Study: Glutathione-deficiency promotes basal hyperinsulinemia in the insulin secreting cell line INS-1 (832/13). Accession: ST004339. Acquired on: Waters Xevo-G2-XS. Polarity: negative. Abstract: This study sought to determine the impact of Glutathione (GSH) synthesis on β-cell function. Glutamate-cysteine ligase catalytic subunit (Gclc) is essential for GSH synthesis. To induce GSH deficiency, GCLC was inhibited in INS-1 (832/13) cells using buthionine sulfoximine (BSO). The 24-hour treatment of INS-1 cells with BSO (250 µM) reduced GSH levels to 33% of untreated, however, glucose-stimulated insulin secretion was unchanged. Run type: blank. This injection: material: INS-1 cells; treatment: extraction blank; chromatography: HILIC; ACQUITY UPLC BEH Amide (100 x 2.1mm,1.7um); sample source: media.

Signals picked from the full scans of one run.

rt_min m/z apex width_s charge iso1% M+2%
8.61 236.911 4.1e3 5 - - -
8.62 273.889 8.2e3 60 - - -
8.62 286.914 5.3e3 9 - - -
8.62 280.101 8.5e3 9 1 17 -
8.63 265.149 5.4e3 7 - - -
8.63 239.017 8.6e3 10 - - -
8.64 266.084 4.1e3 12 - - -
8.64 217.079 4.3e3 3 - - -
8.65 239.014 8.3e3 9 - - -
8.65 449.158 8.2e3 79 - - -
8.66 248.973 9.2e3 3 - - -
8.66 307.150 1.4e4 22 - - -
8.66 221.031 5.6e3 15 - - -
8.67 252.921 5.7e3 3 - - -
8.69 235.916 4.1e3 5 - - -
8.70 431.148 7.2e3 75 - - -
8.70 280.105 8.6e3 13 1 17 -
8.70 239.017 8.4e3 21 1 14 -
8.70 398.117 5.7e3 37 1 25 -
8.70 309.101 4.7e3 83 - - -
8.74 217.082 4.5e3 8 - - -
8.74 442.141 4.3e3 64 1 32 -
8.75 221.028 5.9e3 5 - - -
8.75 258.922 4.6e3 7 - - -
8.77 265.149 5.5e3 3 - - -
8.77 252.921 5.9e3 3 - - -
8.79 286.914 7.9e3 3 - - -
8.80 250.980 4.1e3 7 - - -
8.82 274.879 1.1e4 3 1 22 -
8.82 235.916 4.0e3 3 - - -
8.83 265.146 5.8e3 13 - - -
8.84 258.922 5.2e3 3 - - -
8.85 250.984 4.2e3 2 - - -
8.88 252.924 6.4e3 25 - - -
8.92 286.914 9.9e3 4 - - -
8.92 217.082 4.0e3 3 - - -
8.93 288.908 4.2e3 3 - - -
8.93 276.876 4.1e3 7 - - -
8.93 280.101 7.6e3 3 - - -
8.93 265.146 5.6e3 4 - - -
8.94 308.100 4.3e3 16 - - -
8.95 288.911 4.4e3 2 - - -
8.95 217.079 3.7e3 2 - - -
8.96 235.916 4.6e3 4 - - -
8.97 276.872 3.9e3 7 - - -
8.98 250.980 4.7e3 7 - - -
8.98 288.908 4.3e3 2 - - -
8.98 274.879 1.5e4 11 - - -
8.99 235.913 4.6e3 21 - - -
9.01 221.028 7.8e3 9 - - -
9.01 217.082 3.8e3 11 - - -
9.03 250.980 5.0e3 6 - - -
9.03 272.883 4.1e3 4 - - -
9.03 338.892 4.2e3 88 - - -
9.04 234.917 4.8e4 3 - - -
9.05 248.973 9.0e3 10 - - -
9.05 352.854 6.2e3 3 - - -
9.05 234.914 4.6e4 6 - - -
9.06 272.880 3.9e3 3 - - -
9.06 236.911 3.9e3 28 - - -
9.07 256.958 2.4e4 3 - - -
9.07 398.110 4.5e3 2 - - -
9.08 280.105 7.9e3 7 - - -
9.11 234.917 4.7e4 10 - - -
9.11 294.883 2.1e4 57 - - -
9.11 244.961 4.5e3 27 - - -
9.11 255.880 4.4e3 55 - - -
9.13 239.017 5.8e3 7 - - -
9.13 235.913 4.4e3 4 - - -
9.14 178.982 6.4e3 86 - - -
9.14 240.870 3.8e3 93 - - -
9.15 256.962 2.7e4 15 - - -
9.15 250.980 4.9e3 3 - - -
9.15 248.970 9.4e3 9 - - -
9.15 238.094 4.6e3 23 - - -
9.17 235.913 4.2e3 3 - - -
9.17 275.882 3.9e3 7 - - -
9.18 274.883 1.7e4 9 - - -
9.18 280.101 6.5e3 6 - - -
9.20 288.908 5.1e3 13 - - -
9.21 280.105 6.3e3 3 - - -
9.21 308.102 4.2e3 6 - - -
9.22 221.031 8.2e3 27 - - -
9.22 278.927 3.9e3 7 - - -
9.23 248.973 9.8e3 10 - - -
9.26 257.960 5.0e3 32 - - -
9.27 256.962 2.8e4 6 - - -
9.27 239.017 5.2e3 13 - - -
9.27 469.153 4.0e3 4 - - -
9.27 256.958 3.0e4 5 - - -
9.27 274.883 1.8e4 5 - - -
9.27 272.883 5.0e3 13 - - -
9.27 235.916 4.5e3 14 - - -
9.27 275.882 4.5e3 5 - - -
9.28 194.905 2.7e4 74 - - -
9.28 258.922 6.3e3 20 - - -
9.28 217.082 3.9e3 4 - - -
9.30 234.914 4.4e4 2 - - -
9.30 198.990 5.9e3 68 - - -
9.30 195.905 4.9e3 61 - - -
9.31 398.118 5.3e3 18 - - -
9.31 272.880 5.1e3 3 - - -
9.34 300.967 4.1e3 75 - - -
9.34 286.910 1.2e4 18 - - -
9.34 272.883 4.7e3 4 - - -
9.34 275.878 4.3e3 6 - - -
9.35 234.917 4.5e4 18 - - -
9.35 235.913 4.2e3 4 - - -
9.35 288.908 5.4e3 7 - - -
9.36 276.872 3.9e3 3 - - -
9.36 252.924 5.6e3 14 1 22 -
9.36 250.980 5.4e3 15 - - -
9.36 276.876 4.7e3 8 - - -
9.37 239.014 5.2e3 10 - - -
9.37 274.879 2.0e4 2 - - -
9.37 248.970 1.1e4 8 - - -
9.37 304.927 4.9e3 55 1 23 -
9.37 217.082 3.8e3 4 - - -
9.38 286.914 1.2e4 2 - - -
9.38 308.099 4.3e3 18 - - -
9.38 244.961 5.3e3 27 - - -
9.39 256.962 3.0e4 12 - - -
9.40 177.902 8.4e3 77 - - -
9.40 258.922 6.6e3 7 - - -
9.41 272.883 4.8e3 2 - - -
9.46 235.913 3.9e3 4 - - -
9.46 274.883 2.0e4 7 - - -
9.46 371.104 5.5e3 71 - - -
9.47 221.028 7.4e3 2 - - -
9.47 239.017 5.0e3 6 - - -
9.48 235.916 3.9e3 3 - - -
9.49 469.154 3.9e3 4 - - -
9.49 280.105 5.9e3 10 - - -
9.49 309.102 4.1e3 10 - - -
9.50 221.031 8.0e3 2 - - -
9.50 398.114 5.4e3 10 - - -
9.52 288.908 5.7e3 4 - - -
9.52 166.982 4.5e3 80 1 18 -
9.52 197.994 8.4e3 68 - - -
9.52 258.922 6.6e3 15 - - -
9.53 372.860 8.2e3 47 - - -
9.54 293.890 1.2e4 46 - - -
9.54 258.918 6.6e3 3 - - -
9.54 250.980 5.8e3 4 - - -
9.54 276.876 4.8e3 8 - - -
9.55 173.956 2.5e4 59 - - -
9.55 316.927 7.4e3 50 - - -
9.55 257.960 5.5e3 12 - - -
9.55 252.921 4.7e3 2 - - -
9.55 233.923 1.8e4 56 - - -
9.55 272.883 5.0e3 8 - - -
9.55 278.930 4.1e3 10 - - -
9.56 256.962 3.2e4 8 - - -
9.56 274.879 2.5e4 11 - - -
9.56 370.867 2.0e4 35 1 23 -
9.56 310.902 1.4e4 41 1 23 -
9.56 352.858 9.9e3 38 1 25 26
9.56 334.937 6.4e3 44 - - -
9.56 430.833 4.2e3 24 - - -
9.56 396.863 4.0e3 15 - - -
9.56 235.916 3.7e3 2 - - -
9.56 336.898 1.3e4 50 1 24 -
9.56 313.930 4.4e3 57 - - -
9.57 278.927 4.0e3 4 - - -
9.57 208.933 1.6e4 70 - - -
9.57 286.910 1.5e4 21 1 17 42
9.57 275.882 4.9e3 14 - - -
9.58 214.913 1.1e4 64 - - -
9.58 210.931 6.7e3 97 1 14 -
9.58 221.031 8.0e3 18 - - -
9.58 257.960 4.8e3 7 - - -
9.61 313.168 4.4e3 4 - - -
9.61 250.980 4.7e3 5 - - -
9.63 272.883 5.3e3 4 - - -
9.66 195.905 3.8e3 20 - - -
9.69 353.213 4.1e3 7 - - -
9.70 183.011 1.9e4 7 1 9 -
9.70 617.355 6.3e3 15 1 34 12
9.70 557.336 6.2e3 12 - - -
9.70 661.385 5.4e3 15 1 45 -
9.70 325.512 4.3e4 9 1 18 -
9.70 265.146 1.2e4 15 1 15 -
9.70 398.233 9.0e3 9 1 35 -
9.70 473.281 6.2e3 12 1 31 -
9.70 417.209 5.6e3 10 1 30 -
9.70 309.173 4.0e3 14 - - -
9.70 705.408 3.8e3 14 1 37 -
9.71 297.152 1.6e4 17 1 20 -
9.71 513.308 1.4e4 11 1 25 10
9.71 307.194 1.0e4 10 1 20 -
9.71 577.125 7.0e3 12 1 36 24
9.71 469.283 2.9e4 9 1 23 8
9.71 421.225 1.6e4 13 1 23 8
9.72 673.356 5.0e3 8 - - -
9.72 272.883 4.7e3 3 - - -
9.72 573.329 4.4e3 16 1 38 -
9.73 321.210 4.8e3 9 - - -
9.76 269.246 1.1e4 10 1 21 -
9.78 269.249 1.1e4 14 - - -
9.78 257.237 4.6e3 15 - - -
